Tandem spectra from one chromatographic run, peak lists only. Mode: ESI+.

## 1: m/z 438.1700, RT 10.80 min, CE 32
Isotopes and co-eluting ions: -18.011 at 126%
strong (>30%): 388.135
medium (5-30%): 406.149 392.186 420.282 338.196 344.105 282.060 394.265 277.057 377.109 294.171 198.186 370.139 55.935 244.192 330.095 321.078 295.063 374.173 303.071 264.050 248.165

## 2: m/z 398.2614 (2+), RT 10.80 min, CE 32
strong (>30%): 380.186
medium (5-30%): 379.185 358.202 108.081 84.081 463.315 81.070 99.542 352.192 389.253 371.247 373.168 234.149 348.236 362.140

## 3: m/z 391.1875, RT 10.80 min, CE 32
strong (>30%): 373.169 267.090 249.080
medium (5-30%): 355.158 329.142
weak (<5%): 248.073 285.101 209.049 347.153 227.059 337.148 167.037

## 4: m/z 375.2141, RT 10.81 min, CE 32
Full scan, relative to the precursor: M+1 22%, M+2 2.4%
strong (>30%): 375.214
weak (<5%): 357.202

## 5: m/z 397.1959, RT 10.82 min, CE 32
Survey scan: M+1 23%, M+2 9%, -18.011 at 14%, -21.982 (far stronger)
strong (>30%): 397.197
medium (5-30%): 379.187
weak (<5%): 357.203

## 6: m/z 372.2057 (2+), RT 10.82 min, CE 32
strong (>30%): 391.179 299.201 374.176 372.201 355.157
medium (5-30%): 317.211 275.165 300.206 336.185 392.182 107.085 281.192 143.087 201.129 81.070 129.070 267.090 171.117 185.134 157.102 145.102 257.153

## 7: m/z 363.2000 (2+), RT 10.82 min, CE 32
strong (>30%): 373.169 299.200
medium (5-30%): 391.179 374.171 355.159 317.213 275.164 336.182
weak (<5%): 281.192 300.204 147.081 201.128 392.184 81.070 171.117 271.206 107.086 329.144 157.102

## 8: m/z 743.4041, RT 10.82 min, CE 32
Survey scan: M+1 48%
strong (>30%): 391.179
medium (5-30%): 373.168 267.090 249.080 355.158
weak (<5%): 743.402

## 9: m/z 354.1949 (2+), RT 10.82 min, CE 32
strong (>30%): 373.169
medium (5-30%): 299.200 391.179 374.172 300.204 318.214 317.212 275.165
weak (<5%): 81.070 201.127 281.189 107.085 145.100 171.117 143.086 95.085 329.141 183.117 147.081

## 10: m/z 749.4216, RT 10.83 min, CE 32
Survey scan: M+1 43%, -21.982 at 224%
strong (>30%): 397.197
medium (5-30%): 379.187

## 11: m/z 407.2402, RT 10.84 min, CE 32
strong (>30%): 407.242 389.141 371.131
medium (5-30%): 283.063 265.053
weak (<5%): 199.021 375.201 337.098 390.142 72.937 182.154 369.116

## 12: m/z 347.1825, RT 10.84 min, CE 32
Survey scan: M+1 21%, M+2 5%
strong (>30%): 347.183
weak (<5%): 329.172

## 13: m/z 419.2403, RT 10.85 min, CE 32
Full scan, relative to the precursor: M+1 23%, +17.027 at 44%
strong (>30%): 419.241
medium (5-30%): 387.135
weak (<5%): 401.225 369.139 84.081 282.060 65.955 130.062

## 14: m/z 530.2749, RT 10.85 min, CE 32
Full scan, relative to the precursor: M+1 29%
strong (>30%): 182.081 136.075 165.055 203.106 231.103 412.174 86.096 185.097
medium (5-30%): 430.183 123.045 146.115 147.044 213.091 135.044 119.050 286.298 498.302 313.177

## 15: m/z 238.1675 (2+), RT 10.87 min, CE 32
strong (>30%): 229.162 238.167
medium (5-30%): 215.165 229.664 180.126 224.064 194.123 114.103 70.065 87.079 145.087
weak (<5%): 215.667 207.167 55.054 119.069 132.079 152.096 440.288 175.118 199.145 194.623

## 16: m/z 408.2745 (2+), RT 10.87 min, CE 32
strong (>30%): 390.141 349.251 84.081 358.256 340.244 308.185 381.256 371.747 380.748 372.250 390.262 299.201 81.069 357.748 349.751 363.235 463.309 348.739 95.085
medium (5-30%): 358.756 262.179 99.080

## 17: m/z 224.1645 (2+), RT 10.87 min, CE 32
strong (>30%): 215.159 226.044
medium (5-30%): 215.661 180.120 201.162 227.040 84.081 149.961 166.124 228.025 145.967 208.035
weak (<5%): 195.913 163.978 224.167 384.295 177.966 105.935 201.664 180.622 127.956

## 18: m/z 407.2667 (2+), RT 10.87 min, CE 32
strong (>30%): 389.139
medium (5-30%): 371.128 348.245 371.242 380.247 357.243 182.153 283.061 375.198 81.069 183.155 389.248 463.311 84.080 309.075 380.749 445.300 348.739 361.290 371.742 362.235 398.257

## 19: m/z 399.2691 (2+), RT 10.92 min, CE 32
strong (>30%): 367.176 349.254 465.331 340.243 381.260 84.081 358.256 305.145 372.254 81.070 297.187 390.262 447.323
medium (5-30%): 299.202 363.243 385.191 349.754 372.758 99.080 348.747 323.152 419.323

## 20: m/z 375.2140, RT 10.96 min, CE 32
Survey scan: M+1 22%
strong (>30%): 375.214
weak (<5%): 357.203

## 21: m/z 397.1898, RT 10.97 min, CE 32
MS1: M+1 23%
strong (>30%): 397.195 365.164 383.174
medium (5-30%): 347.153 379.185 329.143
weak (<5%): 357.205 295.121 215.060 277.108

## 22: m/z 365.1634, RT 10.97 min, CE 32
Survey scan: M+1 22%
strong (>30%): 365.165 347.152
medium (5-30%): 329.140 336.930 218.867 215.061
weak (<5%): 275.132 223.064 295.119 213.042 209.008 195.031 167.000 56.965 319.119 140.985 277.108 157.016 170.994 185.013

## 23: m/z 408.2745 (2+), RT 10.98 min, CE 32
strong (>30%): 408.269
medium (5-30%): 308.185 390.147 262.179 84.081 390.263 340.246 372.138 349.253 381.263 463.321 95.086 372.256
weak (<5%): 358.259 465.333 389.759 464.324 380.754 81.070 235.158 391.155 349.755

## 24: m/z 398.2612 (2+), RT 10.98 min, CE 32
strong (>30%): 84.081 463.316 461.302 366.166 371.247 299.200 443.293 389.256 384.179 357.248 348.242 380.162 81.069 215.143 445.302 380.259
medium (5-30%): 297.185 348.155 464.313 389.755 281.190 380.751

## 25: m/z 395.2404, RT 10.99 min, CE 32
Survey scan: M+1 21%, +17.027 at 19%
strong (>30%): 377.239
medium (5-30%): 333.240 363.123 359.216 84.082

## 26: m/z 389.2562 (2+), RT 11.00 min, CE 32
strong (>30%): 357.195 371.141 461.300 299.203 84.081 380.252 348.243 371.245
medium (5-30%): 215.143 443.294 281.187 371.745 397.282 81.070 339.235 462.297 329.100 348.740 55.055 416.281 415.297 95.085

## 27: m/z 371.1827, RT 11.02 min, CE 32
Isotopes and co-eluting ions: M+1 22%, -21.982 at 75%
strong (>30%): 371.182
weak (<5%): 353.174 95.085 348.245 84.081 322.952 304.946 99.045 276.823

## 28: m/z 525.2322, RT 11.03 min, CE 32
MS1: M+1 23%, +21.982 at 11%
strong (>30%): 525.231 357.204 507.222 339.193
medium (5-30%): 191.017
weak (<5%): 357.106 340.202 464.216

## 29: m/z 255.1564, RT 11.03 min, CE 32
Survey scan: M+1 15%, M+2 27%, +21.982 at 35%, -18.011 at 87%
strong (>30%): 240.942 84.960 241.039 139.073 196.919 223.061 227.024
medium (5-30%): 225.045 198.929 143.087 80.948 157.101 123.041 208.976 161.991 81.069 132.922

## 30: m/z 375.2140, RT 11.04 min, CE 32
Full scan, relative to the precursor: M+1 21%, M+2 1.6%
strong (>30%): 375.214
weak (<5%): 357.204

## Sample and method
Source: Homo sapiens
Instrument: Thermo Q Exactive HF-X Orbitrap
Clinical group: normal semen quality
Birth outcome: Live birth
Material: seminal plasma
Run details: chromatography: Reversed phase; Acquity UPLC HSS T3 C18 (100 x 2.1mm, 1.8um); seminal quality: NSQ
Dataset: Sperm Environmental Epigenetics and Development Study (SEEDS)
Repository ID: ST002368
